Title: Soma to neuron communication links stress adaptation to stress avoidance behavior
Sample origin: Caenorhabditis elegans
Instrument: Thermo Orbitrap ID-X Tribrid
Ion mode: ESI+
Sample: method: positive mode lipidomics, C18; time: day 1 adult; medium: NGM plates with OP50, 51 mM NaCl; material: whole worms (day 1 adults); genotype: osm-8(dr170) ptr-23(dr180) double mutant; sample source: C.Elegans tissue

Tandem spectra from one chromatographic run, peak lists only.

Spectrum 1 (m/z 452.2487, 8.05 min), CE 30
Large, 10-100% at m/z 65.768, 77.306, 108.493, 166.659, 229.490, 340.827.

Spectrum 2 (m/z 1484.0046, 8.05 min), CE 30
Large, 10-100% at m/z 184.073, 185.076.
Small, 0-10% at m/z 184.052, 217.190, 767.539.

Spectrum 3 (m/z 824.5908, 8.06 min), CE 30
Large, 10-100% at m/z 184.073.
Small, 0-10% at m/z 125.000, 184.052, 502.334, 524.309, 766.540.

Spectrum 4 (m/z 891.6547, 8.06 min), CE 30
Large, 10-100% at m/z 108.014, 184.073, 785.065.

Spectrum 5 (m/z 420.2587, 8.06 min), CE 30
Large, 10-100% at m/z 62.504, 62.942, 68.296, 321.719.

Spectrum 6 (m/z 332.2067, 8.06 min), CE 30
Large, 10-100% at m/z 88.513, 89.518, 98.005, 175.389, 178.448, 228.740, 255.833.

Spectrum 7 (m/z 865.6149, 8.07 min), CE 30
Large, 10-100% at m/z 112.824, 114.040, 139.240, 184.073, 343.593, 439.431.

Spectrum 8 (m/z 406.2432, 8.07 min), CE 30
Large, 10-100% at m/z 51.774, 66.775, 92.613, 94.884, 101.198, 107.684, 210.638, 246.253.

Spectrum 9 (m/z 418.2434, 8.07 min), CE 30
Large, 10-100% at m/z 50.041, 57.663, 119.665, 208.455, 228.567, 406.846.

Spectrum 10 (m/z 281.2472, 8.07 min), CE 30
Large, 10-100% at m/z 97.769, 123.435, 141.873, 202.331, 248.113.

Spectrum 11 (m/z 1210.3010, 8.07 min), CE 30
Large, 10-100% at m/z 146.982, 180.091, 184.073, 213.985, 605.457, 606.467, 643.476, 644.470, 730.443, 767.461, 826.535, 827.530.

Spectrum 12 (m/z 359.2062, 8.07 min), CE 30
Large, 10-100% at m/z 52.972, 65.814, 100.241, 123.428, 209.644, 217.493, 244.895.

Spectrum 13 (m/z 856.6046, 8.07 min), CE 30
Large, 10-100% at m/z 184.073, 446.865, 511.241, 638.528.

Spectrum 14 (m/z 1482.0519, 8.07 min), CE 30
Large, 10-100% at m/z 184.073.
Small, 0-10% at m/z 716.521, 766.536.

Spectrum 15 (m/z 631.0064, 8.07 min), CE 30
Large, 10-100% at m/z 99.033, 123.117, 147.007, 147.139, 188.002, 202.106, 486.294.

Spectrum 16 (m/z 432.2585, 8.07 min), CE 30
Large, 10-100% at m/z 52.055, 88.112, 101.188, 153.457, 232.806.

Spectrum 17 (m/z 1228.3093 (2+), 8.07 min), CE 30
Large, 10-100% at m/z 177.004, 184.074, 194.125, 229.057, 262.897, 549.524, 643.470, 644.472, 644.594, 767.455, 826.541, 858.559, 2000.075.

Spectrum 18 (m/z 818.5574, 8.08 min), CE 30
Large, 10-100% at m/z 184.073, 185.077.
Small, 0-10% at m/z 86.096, 137.114, 186.079, 222.013, 320.231, 364.872, 601.717.

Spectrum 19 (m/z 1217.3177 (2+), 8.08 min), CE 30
Large, 10-100% at m/z 174.289, 184.073, 297.122, 524.314, 570.001, 643.471, 737.454, 767.462, 788.514.

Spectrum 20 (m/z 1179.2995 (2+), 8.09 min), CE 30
Large, 10-100% at m/z 184.073, 524.315, 605.458, 643.468, 788.522, 826.538.
Small, 0-10% at m/z 185.076, 295.882, 310.964, 356.170, 509.335, 659.503, 766.540, 1034.000, 1802.503.

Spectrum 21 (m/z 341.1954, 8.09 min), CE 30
Large, 10-100% at m/z 53.880, 68.185, 112.836, 118.992.

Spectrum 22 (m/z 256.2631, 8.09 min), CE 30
Large, 10-100% at m/z 118.847, 138.701, 179.328, 246.173, 256.263.

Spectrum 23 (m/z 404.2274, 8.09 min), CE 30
Large, 10-100% at m/z 58.872, 60.802, 87.225, 114.230, 136.282, 183.830, 381.722.

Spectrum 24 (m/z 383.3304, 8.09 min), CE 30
Large, 10-100% at m/z 57.896, 101.902, 105.019, 383.331.

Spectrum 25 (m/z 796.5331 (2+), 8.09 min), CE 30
Large, 10-100% at m/z 184.073, 524.313.
Small, 0-10% at m/z 163.214, 302.707, 525.327, 572.906, 610.523, 723.858, 768.464.

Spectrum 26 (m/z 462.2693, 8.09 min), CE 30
Large, 10-100% at m/z 51.912, 113.058, 187.044, 267.093.

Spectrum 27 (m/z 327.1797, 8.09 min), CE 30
Large, 10-100% at m/z 55.910, 100.727, 108.798, 116.775, 155.053, 194.637, 245.951, 273.682.

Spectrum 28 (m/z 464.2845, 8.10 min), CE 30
Large, 10-100% at m/z 54.051, 93.043, 96.402, 98.818, 140.563, 223.678.

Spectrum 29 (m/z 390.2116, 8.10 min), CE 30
Large, 10-100% at m/z 88.112, 149.023, 167.034, 173.122, 266.027.

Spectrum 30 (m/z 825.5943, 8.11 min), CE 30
Large, 10-100% at m/z 146.981, 184.073, 185.077, 643.469, 767.451.
Small, 0-10% at m/z 337.273, 487.222, 621.492, 643.326.
